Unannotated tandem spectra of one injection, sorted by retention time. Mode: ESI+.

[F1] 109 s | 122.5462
81.520 -- 30
90.527 -- 100

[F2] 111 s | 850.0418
297.931 -- 25
425.947 -- 28
450.150 -- 30
472.944 -- 26
495.893 -- 33
581.076 -- 33
644.008 -- 28
655.978 -- 32
676.995 -- 33
770.212 -- 30
807.990 -- 98
808.998 -- 36
839.740 -- 33
850.042 -- 100

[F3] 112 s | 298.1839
95.085 -- 6
143.996 -- 21
188.125 -- 6
203.165 -- 5
207.126 -- 47
235.118 -- 5
239.236 -- 23
252.067 -- 17
253.128 -- 100
253.201 -- 21
257.249 -- 38
285.106 -- 13
298.188 -- 77

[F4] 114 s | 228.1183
145.956 -- 14
153.965 -- 49
182.950 -- 84
186.958 -- 38
209.980 -- 100

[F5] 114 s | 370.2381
132.100 -- 85
220.154 -- 58
227.135 -- 60
235.202 -- 17
263.142 -- 44
268.278 -- 100
290.793 -- 71
305.035 -- 60
312.180 -- 53
333.099 -- 51
334.124 -- 97

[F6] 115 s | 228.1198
97.101 -- 3
120.085 -- 14
179.977 -- 11
186.950 -- 6
228.121 -- 100

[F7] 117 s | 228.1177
97.968 -- 100
110.071 -- 72
116.070 -- 90
186.956 -- 80
204.974 -- 76

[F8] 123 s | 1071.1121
91.051 -- 19
119.086 -- 20
120.090 -- 19
150.130 -- 100
150.173 -- 23
151.135 -- 32
173.075 -- 23
228.131 -- 22
315.114 -- 18
377.846 -- 18
752.493 -- 19
993.986 -- 25
1064.996 -- 29
1066.371 -- 19

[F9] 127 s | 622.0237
207.972 -- 4
211.966 -- 4
227.932 -- 4
228.916 -- 5
232.922 -- 5
247.929 -- 5
435.982 -- 3
455.986 -- 9
471.917 -- 4
475.992 -- 3
477.987 -- 4
540.008 -- 11
558.031 -- 4
622.028 -- 100

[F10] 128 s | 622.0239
203.966 -- 5
269.944 -- 6
288.932 -- 5
309.089 -- 5
349.963 -- 5
351.965 -- 7
395.962 -- 8
475.989 -- 5
477.979 -- 5
478.016 -- 5
540.007 -- 20
558.010 -- 5
620.486 -- 7
622.028 -- 100

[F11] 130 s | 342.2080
89.063 -- 5
133.084 -- 4
147.066 -- 4
154.045 -- 6
169.099 -- 5
177.113 -- 7
200.146 -- 8
231.098 -- 6
251.110 -- 6
279.147 -- 8
297.154 -- 88
298.166 -- 14
340.172 -- 4
342.211 -- 100

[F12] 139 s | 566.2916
95.051 -- 44
105.075 -- 41
107.087 -- 39
123.082 -- 49
141.093 -- 58
159.119 -- 45
183.114 -- 67
195.100 -- 55
203.105 -- 45
219.141 -- 58
229.121 -- 43
245.150 -- 56
341.205 -- 40
566.299 -- 100

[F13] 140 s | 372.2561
133.087 -- 6
177.111 -- 9
327.203 -- 83
328.205 -- 12
354.216 -- 7
372.260 -- 100

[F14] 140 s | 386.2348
133.086 -- 11
155.151 -- 6
159.093 -- 7
164.031 -- 6
221.076 -- 10
226.052 -- 9
231.129 -- 6
265.126 -- 7
273.077 -- 7
323.167 -- 9
341.178 -- 47
368.161 -- 6
369.233 -- 6
386.240 -- 100

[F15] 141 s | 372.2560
103.070 -- 20
148.066 -- 18
163.006 -- 18
177.111 -- 20
186.132 -- 22
221.140 -- 14
228.114 -- 14
248.986 -- 14
327.202 -- 89
328.210 -- 26
354.208 -- 80
355.165 -- 23
355.213 -- 27
372.260 -- 100

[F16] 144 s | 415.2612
87.064 -- 27
103.057 -- 24
114.054 -- 21
187.047 -- 25
197.090 -- 24
204.125 -- 52
228.124 -- 21
287.125 -- 21
298.034 -- 21
352.180 -- 33
380.223 -- 70
381.229 -- 22
398.243 -- 100
399.241 -- 31

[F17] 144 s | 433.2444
201.127 -- 21
206.858 -- 16
207.120 -- 10
228.120 -- 100
228.156 -- 26
235.103 -- 25
339.160 -- 20
362.191 -- 12
364.201 -- 24
377.216 -- 15
380.213 -- 13
406.288 -- 13
414.203 -- 17
419.239 -- 17

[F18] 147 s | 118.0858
118.088 -- 100
118.172 -- 5
118.254 -- 15

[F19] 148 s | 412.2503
131.073 -- 22
174.119 -- 25
196.990 -- 14
218.141 -- 62
228.137 -- 22
247.214 -- 14
262.169 -- 100
306.188 -- 67
307.204 -- 15
350.219 -- 15
370.241 -- 24
395.872 -- 14
398.237 -- 82
410.180 -- 23

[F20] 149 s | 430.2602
87.048 -- 3
89.056 -- 4
129.968 -- 3
131.074 -- 3
133.084 -- 3
134.097 -- 4
195.121 -- 3
215.140 -- 3
218.140 -- 4
228.126 -- 9
238.967 -- 4
288.045 -- 4
385.204 -- 22
430.262 -- 100

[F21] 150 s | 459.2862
160.099 -- 11
204.125 -- 36
205.124 -- 14
248.148 -- 20
336.202 -- 28
337.194 -- 9
380.241 -- 14
414.265 -- 9
424.249 -- 22
425.266 -- 10
442.264 -- 100
443.273 -- 30
445.259 -- 11
457.275 -- 7

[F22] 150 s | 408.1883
80.947 -- 12
210.044 -- 9
215.026 -- 11
231.063 -- 10
275.061 -- 12
314.859 -- 7
348.843 -- 6
349.180 -- 67
350.180 -- 8
364.333 -- 7
370.065 -- 6
373.121 -- 6
385.954 -- 5
408.194 -- 100

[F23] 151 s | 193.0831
123.067 -- 14
135.045 -- 23
151.041 -- 45
151.102 -- 18
193.085 -- 100

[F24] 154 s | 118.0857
91.654 -- 3
118.087 -- 100

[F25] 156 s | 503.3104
160.097 -- 5
204.122 -- 34
205.128 -- 7
220.157 -- 11
248.149 -- 48
292.176 -- 22
336.200 -- 24
337.205 -- 5
380.229 -- 12
458.300 -- 8
459.302 -- 7
486.291 -- 100
487.293 -- 19
489.289 -- 6

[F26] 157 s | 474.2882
133.085 -- 10
177.144 -- 6
201.117 -- 9
209.095 -- 7
211.122 -- 6
214.082 -- 7
218.133 -- 6
236.094 -- 8
279.132 -- 9
330.984 -- 8
349.152 -- 8
427.308 -- 7
429.236 -- 59
474.292 -- 100

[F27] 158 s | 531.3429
133.089 -- 27
173.121 -- 21
228.118 -- 22
249.148 -- 22
292.177 -- 64
293.174 -- 25
322.181 -- 21
338.199 -- 22
380.228 -- 27
473.474 -- 34
486.289 -- 100
487.299 -- 28
491.239 -- 21
516.300 -- 81

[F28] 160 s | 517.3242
147.068 -- 14
174.113 -- 45
218.139 -- 69
262.169 -- 46
307.191 -- 19
350.214 -- 16
394.241 -- 56
395.242 -- 14
439.269 -- 17
448.072 -- 14
458.298 -- 17
499.275 -- 20
500.308 -- 100
501.312 -- 25

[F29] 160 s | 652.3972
185.149 -- 9
197.135 -- 18
197.161 -- 7
199.106 -- 8
213.159 -- 7
228.123 -- 6
244.129 -- 100
244.166 -- 6
245.133 -- 11
246.134 -- 6
310.213 -- 10
407.259 -- 7
440.255 -- 20
489.953 -- 7

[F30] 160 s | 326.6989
82.945 -- 12
86.102 -- 14
115.087 -- 12
130.050 -- 17
159.089 -- 14
169.119 -- 13
170.134 -- 12
185.163 -- 43
197.126 -- 17
211.227 -- 15
214.131 -- 15
244.129 -- 100
247.130 -- 12
310.214 -- 23

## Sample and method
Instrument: maXis
Preparation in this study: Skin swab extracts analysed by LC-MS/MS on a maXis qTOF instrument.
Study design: Skin swab extracts from human subjects, including lesions, were analysed by LC-MS/MS for untargeted metabolomics. Swabs were arranged on two plates, with blanks, pooled QCs, saline and lotion controls.
Run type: pooled QC
Data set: skin swabs
Tags: skin swabs, lesions
